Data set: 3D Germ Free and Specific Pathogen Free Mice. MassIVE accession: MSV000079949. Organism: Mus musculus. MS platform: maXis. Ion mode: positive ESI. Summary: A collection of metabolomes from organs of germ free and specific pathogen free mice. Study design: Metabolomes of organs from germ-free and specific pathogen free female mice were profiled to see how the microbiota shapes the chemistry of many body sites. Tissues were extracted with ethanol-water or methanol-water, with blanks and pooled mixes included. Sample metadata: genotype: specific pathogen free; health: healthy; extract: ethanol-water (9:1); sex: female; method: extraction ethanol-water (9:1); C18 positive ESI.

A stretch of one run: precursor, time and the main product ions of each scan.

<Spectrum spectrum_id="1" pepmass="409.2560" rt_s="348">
<mz_values>409.2533 107.0911 271.1738 81.0761 195.0254 233.9664 173.1388 105.0705 132.0479 78.9003 129.0704 164.9315 274.8886 326.8522 373.1946 192.9730 339.2144 182.1136</mz_values>
<intensity_values>100 23 18 15 15 15 14 13 13 13 13 13 13 13 13 12 12 12</intensity_values>
</Spectrum>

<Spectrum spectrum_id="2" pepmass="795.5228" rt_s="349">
<mz_values>409.2568 410.2591 407.2448 405.2301 110.0756 129.1065 619.7876 406.2261 711.3819 249.1459 158.1111 412.2625 333.9157 169.0232 184.0797 621.3078 792.4438 401.0368</mz_values>
<intensity_values>100 16 11 8 8 7 7 7 7 7 7 6 6 6 6 6 6 6</intensity_values>
</Spectrum>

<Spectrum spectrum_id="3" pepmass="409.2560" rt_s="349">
<mz_values>409.2572 121.1063 401.0208 267.1332 135.1194 195.0642 105.0725 137.0184 153.0533 127.0885 253.1370 291.1390 157.1054 295.1497 133.0617 223.0654 232.9185 130.0886</mz_values>
<intensity_values>100 11 11 10 9 9 8 8 8 8 8 8 8 8 8 7 7 7</intensity_values>
</Spectrum>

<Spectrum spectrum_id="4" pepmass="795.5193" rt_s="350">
<mz_values>409.2568 410.2591 411.2637 409.3162 409.3450 137.0603 388.2819 449.0691 451.1989 291.1152 407.2413 234.1031 432.7041 409.1422 233.1339 352.0298 375.1979 425.2563</mz_values>
<intensity_values>100 55 11 9 6 5 5 5 5 5 5 5 5 5 5 5 5 5</intensity_values>
</Spectrum>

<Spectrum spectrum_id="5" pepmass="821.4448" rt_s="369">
<mz_values>437.1944 438.1951 407.2459 227.1164 188.1281 214.1111 369.1846 401.6657 403.2010 435.6779 431.1423 184.0850 435.8438 537.0104 714.0082 380.1540 491.1494 671.9465</mz_values>
<intensity_values>100 28 17 10 9 9 8 8 8 8 8 8 8 7 7 7 7 7</intensity_values>
</Spectrum>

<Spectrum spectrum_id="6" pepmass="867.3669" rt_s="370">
<mz_values>453.1645 454.1685 437.1931 184.0704 455.1725 438.2097 528.1248 507.1411 260.3027 433.2540 378.1684 395.1824 335.2863 454.2693 324.2947 185.1680 649.0805 792.8983</mz_values>
<intensity_values>100 50 18 17 15 14 13 12 11 11 11 10 10 10 10 10 10 9</intensity_values>
</Spectrum>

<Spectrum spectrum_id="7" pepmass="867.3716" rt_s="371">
<mz_values>453.1678 454.1684 455.1650 437.1932 415.4511 438.1971 129.1043 184.0750 455.2086 644.8290 307.2114 847.4095 525.3196 549.3293 740.9385 274.1543 227.1754 130.1113</mz_values>
<intensity_values>100 35 23 13 11 10 10 10 10 9 9 9 9 9 9 9 8 8</intensity_values>
</Spectrum>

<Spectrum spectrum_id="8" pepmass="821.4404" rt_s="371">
<mz_values>437.1929 438.2328 438.1926 453.1612 409.2524 227.1783 315.1817 263.1587 251.9115 357.2294 500.8717 710.1155 115.0885 415.1108 227.1144 244.0890 639.1628 83.0659</mz_values>
<intensity_values>100 28 28 23 22 16 16 15 15 15 15 14 14 14 14 13 13 13</intensity_values>
</Spectrum>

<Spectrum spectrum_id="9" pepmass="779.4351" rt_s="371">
<mz_values>437.1922 438.1994 469.1375 408.2504 368.2094 184.0738 369.1965 307.2253 428.9292 366.2662 366.3679 439.2664 119.0846 349.2086 367.2477 189.0947 402.2110 370.0296</mz_values>
<intensity_values>100 22 15 14 14 14 13 13 13 13 13 13 12 12 12 12 12 12</intensity_values>
</Spectrum>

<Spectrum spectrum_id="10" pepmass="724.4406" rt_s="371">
<mz_values>437.1929 438.1956 184.0737 437.2510 439.1940 673.3392 293.2492 454.1723 188.0656 307.2338 343.1293 560.8079 635.0686 453.1670 339.1633 335.2284 337.2441 381.0813</mz_values>
<intensity_values>100 46 15 11 10 9 9 9 9 8 8 8 8 7 7 7 7 6</intensity_values>
</Spectrum>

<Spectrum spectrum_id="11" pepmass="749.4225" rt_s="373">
<mz_values>437.1929 438.1977 439.1953 199.1780 347.0984 329.0411 611.3398 335.2125 440.2189 714.2696 350.0674 453.1649 155.0717 317.9724 388.2236 538.1865 407.2334 517.3093</mz_values>
<intensity_values>100 26 13 9 7 7 7 6 6 6 6 6 5 5 5 5 5 5</intensity_values>
</Spectrum>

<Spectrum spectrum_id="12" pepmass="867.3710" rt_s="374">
<mz_values>453.1682 454.1703 455.1732 437.1921 121.0427 459.6707 477.2713 457.2192 429.2093 519.1237 511.0888 683.4509 267.0490 447.7856 545.1212 184.0771 311.2557 471.0685</mz_values>
<intensity_values>100 38 21 16 7 7 6 6 5 5 5 5 5 5 5 5 5 5</intensity_values>
</Spectrum>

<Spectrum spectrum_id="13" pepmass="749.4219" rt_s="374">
<mz_values>437.1935 438.1974 439.1968 184.0793 343.1322 407.2421 362.1833 338.1647 323.9587 326.7087 416.2011</mz_values>
<intensity_values>100 24 14 8 6 5 5 4 4 4 4</intensity_values>
</Spectrum>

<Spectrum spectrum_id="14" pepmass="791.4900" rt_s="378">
<mz_values>407.2383 408.2395 184.0774 381.1933 373.8781 575.9767 183.9501 370.3044 420.8322 409.2477 479.0831 404.9230 164.9344 114.9647 335.2207 86.1001 437.1893 628.3280</mz_values>
<intensity_values>100 28 23 14 13 13 13 13 13 13 13 12 12 12 12 12 12 12</intensity_values>
</Spectrum>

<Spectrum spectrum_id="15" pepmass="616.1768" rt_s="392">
<mz_values>616.1752 557.1626 558.1675 309.2113 337.0976 185.0846 614.1804 179.9502 555.1785 408.8414 557.2459 361.1856 117.0653 215.0520 331.1777 521.8679 203.0627 269.1942</mz_values>
<intensity_values>100 45 13 9 9 9 9 8 8 8 8 8 7 7 7 7 7 7</intensity_values>
</Spectrum>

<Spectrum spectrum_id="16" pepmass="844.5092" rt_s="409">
<mz_values>518.3194 519.3283 184.0770 459.2468 520.3184 104.1130 518.4027 496.3558 159.0021 431.1466 534.2888 519.4092 420.3596 460.2561 306.1389 507.3428 666.1880 473.3516</mz_values>
<intensity_values>100 45 32 26 12 10 10 8 8 7 7 7 6 6 6 6 6 6</intensity_values>
</Spectrum>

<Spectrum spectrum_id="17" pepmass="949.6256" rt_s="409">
<mz_values>496.3391 518.3193 497.3425 104.1121 496.3976 184.0806 342.3481 478.3257 498.3515 892.7057 512.3518 470.1667 519.3221 888.4879 375.1825 771.2615 935.4816 907.4239</mz_values>
<intensity_values>100 81 58 26 26 12 12 11 11 11 10 10 10 10 10 9 9 9</intensity_values>
</Spectrum>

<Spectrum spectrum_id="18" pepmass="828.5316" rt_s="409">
<mz_values>518.3193 519.3190 459.2475 104.1116 184.0770 496.3442 520.3314 117.0930 460.2432 391.2287 502.2792 173.0812 105.1158 156.0930 518.4214 313.1767 826.5052 391.2443</mz_values>
<intensity_values>100 33 26 21 13 11 9 9 8 8 8 8 7 7 7 7 7 7</intensity_values>
</Spectrum>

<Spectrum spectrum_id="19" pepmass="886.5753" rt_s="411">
<mz_values>518.3190 616.1768 519.3180 184.0738 459.2462 884.5390 104.1108 408.7760 518.0997 637.3740 338.2408 617.1891 477.1878 536.4298 460.2510 525.2687 419.2677 520.3212</mz_values>
<intensity_values>100 40 37 35 27 26 17 16 15 14 14 14 13 13 13 13 13 13</intensity_values>
</Spectrum>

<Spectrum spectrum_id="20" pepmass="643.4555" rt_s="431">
<mz_values>349.2326 317.2079 184.0766 350.2384 318.2125 319.2214 351.2484 284.8885 399.2441 318.2484 285.8290 319.2518 343.2320 558.3352 348.8859 240.9967 351.2723 249.0114</mz_values>
<intensity_values>100 83 27 22 22 11 10 8 7 7 6 6 6 6 6 6 6 6</intensity_values>
</Spectrum>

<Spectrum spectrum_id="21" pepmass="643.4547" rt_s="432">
<mz_values>317.2090 349.2350 318.2098 350.2391 184.0747 351.2740 351.2384 529.4011 143.0207 193.9196 232.8096 310.3168 319.2209 318.2632 86.1021 341.2204 144.1640 199.0788</mz_values>
<intensity_values>100 88 31 28 23 8 8 7 6 6 6 6 6 6 6 6 6 6</intensity_values>
</Spectrum>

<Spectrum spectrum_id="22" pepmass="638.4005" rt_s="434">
<mz_values>184.0761 349.2329 125.0034 636.4011 185.0778 317.2094 201.1155 340.2932 196.1179 251.1360 619.3870 58.9732 477.7489 342.9738 311.2381 177.1373 522.3453 399.2555</mz_values>
<intensity_values>100 23 17 14 12 11 11 8 7 6 6 6 6 6 6 6 6 6</intensity_values>
</Spectrum>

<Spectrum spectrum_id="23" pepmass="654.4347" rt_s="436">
<mz_values>184.0756 349.2354 604.3914 185.0772 335.2537 326.0765 356.9439 231.1292 86.1039 329.2032 268.0568 652.4010 551.1431 176.1149 359.2030 84.0852 239.1238 366.2043</mz_values>
<intensity_values>100 24 15 9 9 7 7 7 7 7 6 6 6 6 6 6 6 6</intensity_values>
</Spectrum>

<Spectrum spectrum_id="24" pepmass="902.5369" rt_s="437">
<mz_values>184.0754 900.5293 902.5312 867.5261 238.1505 330.1887 571.3974 854.4898 173.0944 86.1039 755.7512 561.4060 790.5651 484.3716 887.5509 489.6973 626.6186 502.9560</mz_values>
<intensity_values>100 32 23 13 12 12 11 11 10 10 10 10 10 10 10 9 9 9</intensity_values>
</Spectrum>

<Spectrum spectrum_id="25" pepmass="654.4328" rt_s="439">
<mz_values>184.0754 185.0785 341.3061 349.2319 115.0651 616.1794 387.1197 358.2934 225.0889 228.0900 140.0011 177.1796 86.1030 325.1582 91.9221 339.3060 151.0827 171.0683</mz_values>
<intensity_values>100 13 12 12 10 10 9 9 8 8 8 8 8 7 7 7 7 7</intensity_values>
</Spectrum>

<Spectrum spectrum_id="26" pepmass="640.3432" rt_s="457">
<mz_values>455.3354 184.0768 319.2220 347.2195 155.0095 341.3030 189.0766 105.0826 349.2877 258.1073 186.0868 185.0764 109.1059 93.0709 365.1471 456.3370 453.2287 268.2681</mz_values>
<intensity_values>100 38 34 28 22 22 20 15 15 14 14 14 14 13 13 13 13 12</intensity_values>
</Spectrum>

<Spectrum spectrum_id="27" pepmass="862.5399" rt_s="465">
<mz_values>184.0766 720.4720 161.1045 845.5301 407.2068 686.4006 251.1266 297.2009 150.0705 743.3376 377.2842 534.1451 622.8104 575.3004 125.0021 383.1914 844.5277 469.2422</mz_values>
<intensity_values>100 15 14 14 12 12 12 12 11 11 11 11 11 10 10 10 10 10</intensity_values>
</Spectrum>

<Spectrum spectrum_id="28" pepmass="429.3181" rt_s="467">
<mz_values>429.3178 184.0728 324.3270 181.0530 314.1451 212.1033 370.2706 303.1745 229.1240 169.1447 170.9930 118.0911 281.1230 284.7071 275.1459 237.2036 349.3276 328.2519</mz_values>
<intensity_values>100 40 29 18 18 17 16 16 15 14 14 14 14 14 14 13 13 13</intensity_values>
</Spectrum>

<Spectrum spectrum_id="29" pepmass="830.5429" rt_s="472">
<mz_values>184.0755 830.5464 185.0764 347.2178 673.4786 586.4342 814.5120 193.1286 814.5496 103.1318 111.0455 250.1039 359.2461 258.8907 164.0750 357.1093 371.1700 393.2924</mz_values>
<intensity_values>100 39 16 16 9 9 9 9 8 8 8 8 8 8 7 7 7 7</intensity_values>
</Spectrum>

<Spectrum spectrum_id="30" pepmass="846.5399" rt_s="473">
<mz_values>184.0759 846.5514 185.0778 844.5320 828.5330 339.2845 113.0654 313.2695 438.3422 478.3403 93.0768 215.1102 415.2933 662.3975 86.1021 179.1537 255.1368 324.1842</mz_values>
<intensity_values>100 21 20 17 16 13 12 11 10 10 10 10 9 9 9 9 9 9</intensity_values>
</Spectrum>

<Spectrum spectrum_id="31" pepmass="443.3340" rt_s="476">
<mz_values>443.3328 184.0772 141.0568 199.1528 288.1520 131.0017 305.1558 109.0998 136.0871 293.1370 399.2914 107.0953 135.1033 154.0905 185.0764 164.9368 190.0883 225.0025</mz_values>
<intensity_values>100 22 17 17 17 15 14 13 13 13 13 13 12 12 12 12 12 11</intensity_values>
</Spectrum>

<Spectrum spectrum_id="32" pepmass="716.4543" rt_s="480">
<mz_values>184.0756 185.0779 517.3856 716.4540 269.1389 391.3282 117.0997 337.2884 399.2386 109.9174 331.2157 367.6861 56.0316 388.8235 200.0994 349.2648 189.0130 471.7078</mz_values>
<intensity_values>100 24 15 15 13 12 12 11 11 10 10 10 10 10 10 10 10 10</intensity_values>
</Spectrum>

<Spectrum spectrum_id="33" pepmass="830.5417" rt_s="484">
<mz_values>184.0761 830.5484 313.2744 347.2166 812.5547 812.5056 672.4919 437.4142 215.1684 578.7428 189.1329 394.2349 828.5349 113.0653 283.2732 341.3035 814.5634 187.1208</mz_values>
<intensity_values>100 22 9 8 7 6 6 6 6 6 5 5 5 5 5 5 5 5</intensity_values>
</Spectrum>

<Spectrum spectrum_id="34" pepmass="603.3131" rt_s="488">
<mz_values>603.3092 184.0738 321.2397 206.1243 523.3527 209.0829 377.2633 349.1599 322.1397 251.1640 349.2453 305.2422 307.1169 463.3340 273.1017 336.2552 393.1578 176.0883</mz_values>
<intensity_values>100 38 21 19 19 16 16 15 15 15 14 14 14 14 14 13 13 13</intensity_values>
</Spectrum>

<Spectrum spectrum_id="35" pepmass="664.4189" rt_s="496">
<mz_values>184.0762 481.3866 331.2241 664.4222 482.3969 359.2600 661.4337 237.1120 332.2301 185.0790 309.9493 173.1207 113.1035 184.1141 305.2151 104.1213 608.3915 275.0703</mz_values>
<intensity_values>100 16 13 11 10 9 8 7 7 7 7 6 6 6 6 6 6 6</intensity_values>
</Spectrum>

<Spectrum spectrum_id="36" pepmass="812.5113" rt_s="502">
<mz_values>184.0756 812.5147 185.0783 751.4059 147.0904 252.1422 222.1227 99.0828 797.5349 810.4748 208.8908 212.0890 571.8636 112.0848 299.1474 281.1965 497.0137 315.1891</mz_values>
<intensity_values>100 18 16 16 12 11 11 10 10 10 10 10 10 9 9 9 9 9</intensity_values>
</Spectrum>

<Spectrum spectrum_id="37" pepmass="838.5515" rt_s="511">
<mz_values>184.0752 821.5594 121.1040 123.0485 535.4326 86.1003 820.5385 171.9354 590.3066 186.0784 188.0958 820.6139 358.7606 164.9241 427.3420 165.0927 185.0794 321.1351</mz_values>
<intensity_values>100 17 17 13 11 11 11 10 10 9 9 8 8 8 8 8 8 8</intensity_values>
</Spectrum>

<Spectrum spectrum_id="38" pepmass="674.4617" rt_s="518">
<mz_values>267.1228 184.0738 323.1843 415.1809 433.1867 333.2361 545.3085 334.2434 268.1252 546.3088 376.3239 471.2350 527.3016 489.2502 324.1873 528.3060 341.1803 433.7725</mz_values>
<intensity_values>100 71 65 47 42 32 30 29 25 25 22 22 20 17 17 15 15 15</intensity_values>
</Spectrum>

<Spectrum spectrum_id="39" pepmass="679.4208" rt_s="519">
<mz_values>679.4177 184.0769 379.2821 185.0824 321.2373 186.0770 677.4087 380.2833 325.2182 369.2662 351.2464 158.0316 334.3127 86.9435 399.2883 323.1920 351.2145 662.6137</mz_values>
<intensity_values>100 89 15 8 7 7 7 6 5 5 5 5 5 5 5 4 4 4</intensity_values>
</Spectrum>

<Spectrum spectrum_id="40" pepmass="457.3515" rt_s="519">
<mz_values>457.3519 409.2521 164.9371 124.9402 264.2795 166.1673 211.0976 389.2787 98.9880 191.1040 133.1240 105.9753 176.0652 133.1011 395.3182 415.3063 299.2957 231.1267</mz_values>
<intensity_values>100 14 13 12 12 12 12 12 11 11 11 10 10 10 10 10 10 9</intensity_values>
</Spectrum>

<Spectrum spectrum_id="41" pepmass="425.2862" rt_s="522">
<mz_values>425.2877 109.1047 184.0716 324.3281 184.1148 185.0816 105.0786 138.0744 255.7624 83.0550 301.1409 335.0427 423.1848 407.3550 253.7826 249.1490 423.1352 161.0980</mz_values>
<intensity_values>100 6 6 6 4 4 4 4 4 4 4 3 3 3 3 3 3 3</intensity_values>
</Spectrum>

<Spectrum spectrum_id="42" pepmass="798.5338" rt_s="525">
<mz_values>184.0754 796.5392 303.1177 112.0470 137.0512 145.1826 86.1059 495.3667 266.0011 420.7437 798.5328 198.9538 206.0963 429.3250 318.1783 279.1371 125.0089 536.3301</mz_values>
<intensity_values>100 13 11 10 10 10 10 10 10 10 9 9 9 9 9 9 9 8</intensity_values>
</Spectrum>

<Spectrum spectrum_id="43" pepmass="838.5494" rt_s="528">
<mz_values>184.0759 838.5483 777.4662 836.5023 104.1112 125.0067 836.5611 185.0879 287.1510 651.5151 86.1059 293.1815 536.3990 499.2098 524.3685 555.2347 199.1024 526.3456</mz_values>
<intensity_values>100 13 11 11 9 8 7 7 6 6 6 5 5 5 5 5 5 5</intensity_values>
</Spectrum>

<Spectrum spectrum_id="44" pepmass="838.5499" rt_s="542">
<mz_values>184.0755 185.0848 537.4038 821.5346 278.1012 466.1839 71.0767 86.1057 212.1031 836.5201 445.1222 118.0888 71.9659 109.0706 322.2397 384.0397 418.0031 441.2346</mz_values>
<intensity_values>100 17 12 11 11 10 9 9 9 9 9 9 9 9 9 9 8 8</intensity_values>
</Spectrum>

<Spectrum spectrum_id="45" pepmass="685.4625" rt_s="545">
<mz_values>685.4606 375.2619 347.2544 318.2174 386.7646 388.0440 638.3752 166.1006 115.0610 184.0738 285.0733 349.1609 373.2300 435.0735 475.3718 211.1263 683.4639 351.2538</mz_values>
<intensity_values>100 17 16 15 15 13 13 13 13 12 12 12 12 12 12 11 11 11</intensity_values>
</Spectrum>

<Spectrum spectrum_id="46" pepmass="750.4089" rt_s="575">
<mz_values>709.3743 711.3890 710.3868 747.5151 184.0731 709.5159 712.3804 537.3832 433.3337 382.8300 539.4606 608.4980 195.1007 206.1334 565.3701 236.1611 419.2975 97.1083</mz_values>
<intensity_values>100 54 29 27 19 18 18 16 14 13 13 12 12 12 12 11 11 11</intensity_values>
</Spectrum>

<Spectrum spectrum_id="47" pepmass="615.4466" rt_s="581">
<mz_values>615.4438 81.0851 343.1764 240.0839 291.1527 185.0871 277.1807 123.1202 115.0779 452.3272 312.3157 233.0249 141.1701 597.4998 107.0932 543.4609 569.4556 123.0453</mz_values>
<intensity_values>100 17 14 14 13 13 13 13 12 12 12 11 11 10 10 10 10 10</intensity_values>
</Spectrum>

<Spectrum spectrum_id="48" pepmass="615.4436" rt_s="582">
<mz_values>615.4459 291.1869 309.3301 191.0351 385.1592 273.2370 531.2918 220.9954 355.0952 594.0070 264.0917 418.9880 578.3611 389.3448 569.3123 613.4029 133.0894 576.5078</mz_values>
<intensity_values>100 20 15 13 13 13 13 13 13 13 12 12 12 12 12 12 11 11</intensity_values>
</Spectrum>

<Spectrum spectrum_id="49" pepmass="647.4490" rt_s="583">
<mz_values>647.4492 234.1491 132.1075 589.3628 644.4408 114.1077 280.1620 182.9651 289.2092 474.2733 537.3845 645.8949 489.3412 645.5312 227.1305 587.4149 433.8134 137.9881</mz_values>
<intensity_values>100 38 34 20 19 18 17 17 16 16 16 16 16 16 16 15 14 14</intensity_values>
</Spectrum>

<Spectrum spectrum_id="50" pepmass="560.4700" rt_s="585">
<mz_values>448.2647 236.1314 197.0831 401.2444 120.9990 388.2496 234.1491 382.1612 197.1383 115.0759 255.1528 95.0916 187.0259 227.1276 447.2603 171.0633 240.1919 249.1776</mz_values>
<intensity_values>100 50 38 30 29 28 25 24 23 22 22 21 21 21 20 20 20 20</intensity_values>
</Spectrum>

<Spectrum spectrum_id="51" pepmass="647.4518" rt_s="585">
<mz_values>647.4503 586.4033 645.4846 143.0195 403.2614 441.2939 645.4370 161.1324 235.1357 390.3456 436.1892 99.0511 132.1056 109.1061 306.1743 131.0473 233.1920 534.2925</mz_values>
<intensity_values>100 91 60 45 40 39 38 35 34 33 33 31 31 30 30 29 29 29</intensity_values>
</Spectrum>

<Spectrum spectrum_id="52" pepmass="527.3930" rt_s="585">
<mz_values>527.3856 143.0207 525.3591 383.3707 95.0954 156.0734 283.2669 261.9061 381.1554 425.9951 124.0905 319.1646 516.2883 109.1020 525.2705 177.1083 356.2349 467.3916</mz_values>
<intensity_values>100 15 14 14 14 14 13 12 12 12 12 12 11 11 11 11 11 11</intensity_values>
</Spectrum>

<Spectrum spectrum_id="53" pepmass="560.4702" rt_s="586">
<mz_values>449.2754 197.0791 446.2777 334.1250 364.1881 149.0862 339.1495 224.1034 459.3436 515.4069 209.1555 558.3809 557.3171 376.1160 253.0302 528.2226 179.1434 95.0898</mz_values>
<intensity_values>100 97 92 85 76 71 71 68 68 68 66 65 64 63 62 61 60 59</intensity_values>
</Spectrum>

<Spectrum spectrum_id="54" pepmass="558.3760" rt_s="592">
<mz_values>236.1294 388.2421 500.3716 190.1242 448.2645 163.1176 254.1461 386.2262 191.1102 216.0997 200.8845 555.4031 305.1736 391.2768 501.3622 237.1325 430.8294 107.0521</mz_values>
<intensity_values>100 71 70 43 32 31 26 26 24 23 22 22 21 21 20 19 18 18</intensity_values>
</Spectrum>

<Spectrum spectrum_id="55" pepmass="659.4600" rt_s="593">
<mz_values>659.4639 656.4471 599.4357 547.3458 381.2712 183.1806 465.3316 224.1481 152.1110 195.1176 173.1419 267.1285 149.0086 217.1534 466.3225 203.1253 239.0354 548.3345</mz_values>
<intensity_values>100 26 22 18 18 17 17 16 15 15 14 14 14 14 14 14 14 14</intensity_values>
</Spectrum>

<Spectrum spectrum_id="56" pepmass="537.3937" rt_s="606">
<mz_values>537.3920 535.3157 203.0643 115.9689 361.2575 121.1062 467.3747 282.2798 409.3120 371.2663 371.1596 217.0829 311.3052 107.0872 233.8057 139.1137 195.1424 283.2738</mz_values>
<intensity_values>100 21 15 15 15 14 14 14 14 14 13 13 13 12 12 12 12 12</intensity_values>
</Spectrum>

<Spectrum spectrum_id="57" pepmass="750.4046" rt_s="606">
<mz_values>709.3809 711.3770 710.3807 712.3699 747.4927 709.4970 158.1114 321.2885 287.2724 181.0853 177.1666 152.0471 705.9487 662.9509 441.1480 517.3234 711.5211 345.1461</mz_values>
<intensity_values>100 64 60 30 19 19 15 15 14 14 14 13 13 13 13 12 12 12</intensity_values>
</Spectrum>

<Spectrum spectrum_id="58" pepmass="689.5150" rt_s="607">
<mz_values>689.5141 155.0991 687.4782 585.4438 686.4606 107.0913 293.2258 481.1578 499.3077 221.1285 155.1164 687.8970 184.9874 199.1025 433.3627 391.2299 99.1204 166.1031</mz_values>
<intensity_values>100 17 16 15 15 14 14 14 14 13 13 13 13 12 12 12 12 12</intensity_values>
</Spectrum>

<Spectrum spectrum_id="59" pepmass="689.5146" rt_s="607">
<mz_values>689.5198 686.4291 685.4282 149.1320 687.4903 89.0615 152.1572 589.4517 343.3091 319.2284 191.8986 214.1463 122.0705 363.1411 543.3499 109.1040 277.1609 446.3860</mz_values>
<intensity_values>100 22 15 12 12 12 12 11 11 11 11 11 11 11 11 10 10 10</intensity_values>
</Spectrum>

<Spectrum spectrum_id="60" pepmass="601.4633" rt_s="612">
<mz_values>601.4614 123.0828 322.1545 358.2072 251.0921 471.3405 207.0990 283.1430 439.2875 493.2979 325.2051 107.9672 538.7170 555.3890 555.4490 433.3614 267.0848 305.1906</mz_values>
<intensity_values>100 22 22 15 14 13 13 13 13 13 12 12 12 12 12 12 12 11</intensity_values>
</Spectrum>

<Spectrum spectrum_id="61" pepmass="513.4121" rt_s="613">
<mz_values>513.4133 511.3701 184.8898 389.3367 467.3809 469.1421 413.1855 127.0416 89.0615 137.0557 193.0872 343.0182 177.1347 346.2693 95.0896 452.3485 186.1162 223.0997</mz_values>
<intensity_values>100 7 6 6 5 5 5 5 5 5 5 5 5 5 5 5 5 5</intensity_values>
</Spectrum>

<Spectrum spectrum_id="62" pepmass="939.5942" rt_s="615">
<mz_values>939.5958 694.3649 639.2999 637.2970 749.4407 527.3089 751.4361 443.2582 475.2972 693.3571 528.3044 472.2330 771.4442 365.0184 293.8588 487.1579 583.2421 475.2452</mz_values>
<intensity_values>100 20 15 12 12 10 9 9 9 9 9 9 8 8 8 8 8 7</intensity_values>
</Spectrum>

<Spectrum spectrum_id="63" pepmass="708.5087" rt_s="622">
<mz_values>551.3294 607.3854 663.4521 496.2700 495.2664 552.3243 608.3874 389.2741 705.4745 357.6920 377.9759 223.0747 609.4028 285.1435 190.0939 165.0977 356.1035 708.5092</mz_values>
<intensity_values>100 94 33 32 27 25 25 24 24 23 22 22 22 20 19 18 18 18</intensity_values>
</Spectrum>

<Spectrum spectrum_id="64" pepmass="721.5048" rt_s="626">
<mz_values>685.4338 663.4590 495.2719 686.4327 215.1425 346.1846 552.3293 439.2045 113.0993 551.3411 331.2157 487.3517 551.4241 443.1585 291.2346 519.2784 184.0747 325.1803</mz_values>
<intensity_values>100 25 24 22 15 15 14 13 13 13 12 12 12 12 12 12 11 11</intensity_values>
</Spectrum>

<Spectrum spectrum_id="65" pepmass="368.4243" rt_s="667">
<mz_values>368.4212 324.3254 324.3772 325.3279 74.8936 327.2332 154.0879 254.3117 221.1222 184.8951 124.0815 366.2359 211.0999 163.1520 366.1927 201.1267 209.1290 325.2130</mz_values>
<intensity_values>100 15 15 15 14 13 13 13 13 12 12 12 11 11 11 10 10 10</intensity_values>
</Spectrum>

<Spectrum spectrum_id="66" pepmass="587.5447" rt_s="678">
<mz_values>587.5468 131.0696 585.4755 526.5267 148.0873 372.2347 584.8215 445.2350 212.2013 292.2386 232.1029 258.1678 317.1251 429.4926 400.1450 99.0825 141.0706 212.9781</mz_values>
<intensity_values>100 14 14 11 10 10 10 10 9 9 9 9 9 9 9 9 8 8</intensity_values>
</Spectrum>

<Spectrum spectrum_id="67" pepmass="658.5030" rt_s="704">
<mz_values>658.5016 656.4816 546.3808 644.5234 546.0794 225.0737 185.1202 447.2571 80.9566 396.8694 82.9502 373.0847 209.1183 266.1897 321.2534 284.9026 316.7728 592.3575</mz_values>
<intensity_values>100 30 18 16 14 13 13 13 13 13 12 12 12 12 12 12 12 12</intensity_values>
</Spectrum>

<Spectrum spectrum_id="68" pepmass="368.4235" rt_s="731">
<mz_values>368.4222 213.1198 324.3292 101.1007 215.1385 163.0042 366.3908 119.0972 86.0685 254.0066 97.0843 230.2558 309.2867 174.0286 161.1089 255.0563 295.7553 163.1463</mz_values>
<intensity_values>100 20 17 16 16 15 14 14 13 13 12 12 12 12 11 11 11 10</intensity_values>
</Spectrum>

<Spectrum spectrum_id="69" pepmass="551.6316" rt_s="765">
<mz_values>551.6339 239.9122 237.1063 343.2290 148.9878 200.8597 210.8869 144.9458 163.0637 295.0912 227.0862 498.2297 549.3683 133.0920 208.9458 451.2976 153.1326 349.1614</mz_values>
<intensity_values>100 22 21 21 20 20 19 19 18 18 18 18 18 17 17 17 17 17</intensity_values>
</Spectrum>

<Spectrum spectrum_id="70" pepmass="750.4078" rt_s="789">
<mz_values>709.3806 711.3815 710.3835 712.3795 379.0358 157.1232 204.0639 89.0653 205.1130 347.9399 543.8417 571.7119 652.0381 211.0541 413.2263 464.4142 506.3460 120.0106</mz_values>
<intensity_values>100 43 39 19 8 7 7 7 7 7 6 6 6 6 6 6 6 6</intensity_values>
</Spectrum>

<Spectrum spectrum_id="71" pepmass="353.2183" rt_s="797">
<mz_values>230.1412 148.0898 231.1421 149.0911 134.0882 147.0947 188.1168 189.9862 191.1085 299.1840 164.9340 229.1262 232.1429 108.0659 125.0973 150.0748 307.1547 189.1157</mz_values>
<intensity_values>100 99 20 11 6 6 6 6 6 6 6 6 6 6 5 5 5 5</intensity_values>
</Spectrum>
